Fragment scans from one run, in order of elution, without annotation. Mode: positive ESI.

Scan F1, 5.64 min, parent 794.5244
(184.072 100)
(369.357 12)
(385.272 18)
(611.475 13)
(653.481 8)
(712.552 11)
(735.469 39)
(752.518 14)
(776.539 41)
(783.990 11)

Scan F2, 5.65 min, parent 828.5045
(184.072 20)
(185.076 3)
(769.480 2)
(810.595 100)
(828.504 15)

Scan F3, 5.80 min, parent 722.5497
(184.073 3)
(462.798 2)
(502.500 8)
(520.508 5)
(520.530 2)
(631.016 1)
(682.458 2)
(693.018 8)
(693.506 2)
(722.550 100)

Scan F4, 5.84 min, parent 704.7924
(86.097 3)
(125.000 7)
(184.073 100)
(185.075 41)
(686.568 12)
(702.331 7)

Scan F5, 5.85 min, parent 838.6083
(184.073 15)
(780.553 100)
(820.621 14)
(838.620 44)

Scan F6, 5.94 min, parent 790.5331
(184.072 2)
(585.487 1)
(607.471 13)
(649.511 1)
(731.463 13)
(772.537 1)
(790.538 100)

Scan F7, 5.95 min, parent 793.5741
(184.074 97)
(185.075 13)
(502.338 15)
(604.538 23)
(621.493 16)
(706.531 38)
(734.462 10)
(775.547 24)
(782.571 100)
(782.611 10)

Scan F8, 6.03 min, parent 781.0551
(125.000 2)
(184.073 100)
(185.076 9)
(779.066 2)
(781.058 11)

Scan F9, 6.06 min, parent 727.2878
(184.072 4)
(522.524 5)
(544.507 48)
(586.486 7)
(668.499 100)
(725.245 3)

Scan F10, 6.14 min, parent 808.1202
(125.000 3)
(184.074 100)
(185.077 21)
(186.078 6)
(805.997 6)

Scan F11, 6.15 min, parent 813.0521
(184.064 38)
(184.080 67)
(185.083 96)
(186.071 10)
(478.335 47)
(629.502 53)
(629.526 30)
(794.632 100)
(808.603 40)
(810.991 61)

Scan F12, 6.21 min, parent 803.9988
(146.980 4)
(184.072 4)
(599.508 7)
(621.484 96)
(745.476 100)
(782.568 2)
(801.977 4)

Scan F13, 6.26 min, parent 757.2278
(86.096 3)
(184.072 100)
(185.076 18)
(755.155 8)

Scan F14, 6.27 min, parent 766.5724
(184.073 15)
(579.538 1)
(580.538 4)
(581.540 5)
(623.501 1)
(624.507 4)
(625.508 32)
(758.569 4)
(766.565 100)

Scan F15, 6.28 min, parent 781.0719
(146.984 12)
(184.073 25)
(575.505 23)
(576.493 19)
(597.484 73)
(598.483 60)
(721.476 73)
(722.484 100)
(779.049 5)
(779.083 5)

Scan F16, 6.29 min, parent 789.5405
(184.072 21)
(478.327 6)
(502.329 4)
(699.480 3)
(730.499 3)
(756.562 3)
(757.548 3)
(772.528 9)
(772.553 5)
(789.549 100)

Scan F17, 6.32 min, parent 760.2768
(125.000 4)
(184.073 100)
(185.076 42)
(186.078 18)
(758.148 9)

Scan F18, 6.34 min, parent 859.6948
(184.073 47)
(185.076 4)
(758.569 100)
(759.567 11)
(760.586 5)

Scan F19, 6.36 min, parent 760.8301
(125.000 4)
(184.073 100)
(185.076 42)
(186.077 18)
(758.147 9)

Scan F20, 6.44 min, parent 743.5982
(184.073 27)
(185.074 1)
(601.515 2)
(602.521 31)
(725.605 1)
(743.597 100)

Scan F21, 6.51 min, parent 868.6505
(184.074 9)
(784.588 11)
(785.586 100)
(808.580 2)
(809.592 3)
(810.596 18)
(834.607 2)
(850.660 4)
(868.645 17)

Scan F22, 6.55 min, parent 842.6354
(184.073 11)
(784.584 100)
(842.630 31)

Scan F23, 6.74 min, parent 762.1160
(125.000 4)
(184.073 100)
(185.076 26)
(186.077 7)
(760.159 4)

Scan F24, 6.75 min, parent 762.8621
(125.000 4)
(184.073 100)
(185.076 39)
(186.078 16)
(760.156 8)

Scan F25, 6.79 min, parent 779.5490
(478.330 48)
(504.350 51)
(577.515 18)
(596.540 45)
(607.563 100)
(610.536 18)
(638.573 17)
(651.436 22)
(720.529 86)
(777.072 16)

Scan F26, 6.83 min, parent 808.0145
(184.074 100)
(603.528 13)
(625.519 37)
(724.484 21)
(749.471 16)
(749.511 48)
(782.556 18)
(782.584 16)
(783.545 19)
(783.575 20)

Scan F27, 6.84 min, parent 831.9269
(184.072 55)
(184.088 15)
(648.565 98)
(648.602 9)
(649.513 64)
(649.567 16)
(772.561 100)
(773.501 38)
(786.608 14)
(829.706 7)

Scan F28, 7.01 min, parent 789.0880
(124.998 4)
(184.073 100)
(185.076 28)
(186.077 11)
(627.529 2)
(786.091 2)

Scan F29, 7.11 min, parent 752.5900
(266.285 3)
(361.273 17)
(363.289 7)
(364.260 37)
(389.304 100)
(390.276 3)
(392.293 10)
(512.310 6)
(611.536 37)
(734.543 4)

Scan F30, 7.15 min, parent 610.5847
(59.064 15)
(264.266 4)
(312.259 7)
(337.274 2)
(339.276 4)
(369.345 1)
(573.491 2)
(575.488 17)
(593.502 2)
(610.587 100)

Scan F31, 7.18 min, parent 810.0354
(184.073 100)
(626.567 16)
(748.560 7)
(750.506 5)
(750.547 9)
(775.519 5)
(784.593 19)
(785.647 12)
(786.590 5)
(807.648 16)

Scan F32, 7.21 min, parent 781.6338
(598.552 53)
(722.545 100)

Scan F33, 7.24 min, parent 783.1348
(184.073 100)
(185.076 11)
(599.559 22)
(600.558 13)
(642.558 19)
(722.548 15)
(723.554 26)
(724.493 7)
(724.544 28)
(781.612 36)

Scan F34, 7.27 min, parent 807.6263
(184.073 2)
(579.536 3)
(624.570 11)
(720.559 2)
(748.560 20)
(805.052 1)
(807.634 100)

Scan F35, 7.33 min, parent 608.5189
(279.104 9)
(280.120 23)
(311.257 13)
(313.274 28)
(335.259 12)
(337.182 11)
(337.279 9)
(573.468 24)
(573.492 100)
(591.512 13)

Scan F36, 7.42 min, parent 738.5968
(236.232 9)
(243.207 5)
(299.203 5)
(317.210 6)
(335.222 11)
(369.352 100)
(369.394 4)
(558.554 9)
(685.552 4)
(703.571 19)

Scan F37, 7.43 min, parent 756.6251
(184.071 27)
(364.294 22)
(365.302 21)
(369.358 15)
(573.500 20)
(576.565 32)
(576.585 23)
(615.562 100)
(738.607 33)
(738.637 66)

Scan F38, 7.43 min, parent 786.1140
(125.000 2)
(184.073 100)
(185.075 3)
(726.526 2)
(768.635 3)

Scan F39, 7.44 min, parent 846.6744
(184.074 21)
(788.616 100)

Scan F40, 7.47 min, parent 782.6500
(184.073 100)
(262.251 18)
(584.576 15)
(586.605 6)
(599.495 7)
(599.552 11)
(602.590 43)
(723.503 17)
(723.546 13)
(764.640 85)

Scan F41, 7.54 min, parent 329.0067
(80.973 9)
(98.985 100)
(174.988 21)
(174.998 24)
(176.988 29)
(251.003 20)
(251.026 5)
(252.997 39)
(329.002 65)

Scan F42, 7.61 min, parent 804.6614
(184.073 11)
(185.076 2)
(385.269 2)
(414.265 2)
(531.367 3)
(621.487 7)
(624.607 2)
(642.639 3)
(745.481 7)
(804.651 100)

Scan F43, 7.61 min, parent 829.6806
(184.073 14)
(648.642 1)
(649.636 6)
(666.638 1)
(667.644 12)
(763.581 1)
(770.487 1)
(811.689 1)
(822.659 2)
(829.678 100)

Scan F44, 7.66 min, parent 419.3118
(57.071 6)
(71.091 8)
(85.104 15)
(149.022 55)
(222.044 8)
(262.255 18)
(275.167 17)
(293.173 17)
(410.300 17)
(419.310 100)

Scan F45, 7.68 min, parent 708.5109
(411.312 17)
(435.324 11)
(495.271 25)
(567.561 18)
(575.484 9)
(575.518 7)
(607.376 11)
(607.401 14)
(663.458 43)
(708.514 100)

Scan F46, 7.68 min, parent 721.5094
(59.064 5)
(184.071 2)
(369.347 5)
(370.354 6)
(371.372 1)
(579.548 2)
(580.533 15)
(668.566 1)
(719.191 2)
(721.501 100)

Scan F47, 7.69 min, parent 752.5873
(361.277 22)
(369.352 100)
(392.292 17)
(551.505 15)
(589.546 16)
(611.530 17)
(611.543 11)
(709.513 59)
(735.563 29)
(750.211 14)

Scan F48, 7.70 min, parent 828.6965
(184.073 100)
(630.626 24)
(648.632 88)
(666.633 85)
(666.665 34)
(768.507 35)
(810.664 87)
(810.694 28)
(813.684 31)
(821.679 26)

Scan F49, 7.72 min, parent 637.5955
(337.273 8)
(338.277 11)
(339.289 10)
(340.293 12)
(602.523 100)
(620.538 12)

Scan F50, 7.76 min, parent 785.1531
(124.999 4)
(184.074 100)
(185.077 11)
(264.270 7)
(604.583 6)
(604.619 4)
(605.608 5)
(650.417 4)
(766.667 8)
(767.665 20)

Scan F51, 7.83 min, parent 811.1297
(184.074 32)
(264.270 9)
(626.586 11)
(627.589 65)
(628.589 13)
(630.618 12)
(750.581 11)
(751.584 100)
(752.582 28)
(792.678 31)

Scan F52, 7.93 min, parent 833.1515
(612.604 4)
(613.629 5)
(630.612 5)
(631.575 2)
(631.626 3)
(650.569 2)
(774.573 2)
(803.622 6)
(803.657 5)
(833.157 100)

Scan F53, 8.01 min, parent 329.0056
(80.976 7)
(98.985 93)
(174.993 49)
(176.992 20)
(251.001 26)
(251.027 2)
(252.999 38)
(329.006 100)

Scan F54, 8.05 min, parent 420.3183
(136.931 4)
(149.021 5)
(162.947 18)
(264.269 13)
(313.003 8)
(325.045 9)
(337.237 3)
(385.344 4)
(411.316 24)
(420.321 100)

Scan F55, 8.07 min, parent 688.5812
(315.271 6)
(339.292 17)
(341.296 7)
(369.351 7)
(370.352 13)
(389.305 12)
(653.556 73)
(671.529 5)
(671.562 50)
(688.587 100)

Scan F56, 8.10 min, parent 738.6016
(243.209 3)
(369.353 75)
(370.357 4)
(439.343 11)
(465.324 3)
(465.363 14)
(577.521 16)
(703.568 9)
(721.569 4)
(738.609 100)

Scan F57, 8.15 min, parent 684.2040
(147.065 4)
(207.029 2)
(221.082 7)
(266.997 3)
(281.050 5)
(324.983 2)
(341.019 18)
(355.072 10)
(429.090 28)
(684.198 100)

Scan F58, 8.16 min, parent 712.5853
(161.130 12)
(327.221 7)
(367.336 13)
(369.347 100)
(369.364 20)
(439.341 32)
(659.514 10)
(677.541 10)
(695.554 16)
(712.580 82)

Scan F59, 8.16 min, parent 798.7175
(184.074 8)
(250.251 6)
(264.269 17)
(391.293 3)
(588.612 2)
(600.611 10)
(602.619 3)
(618.619 42)
(636.625 5)
(780.668 100)

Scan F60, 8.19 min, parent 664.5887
(264.271 8)
(337.270 5)
(339.289 14)
(365.304 13)
(367.321 8)
(628.595 10)
(629.546 100)
(646.612 35)
(647.552 11)
(664.594 66)

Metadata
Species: Homo sapiens
Material: plasma
Dataset: Metabolomics Workbench ST000708 - GNPS - Metabolic effects of weight reduction of very low energy diet vs dietary counseling
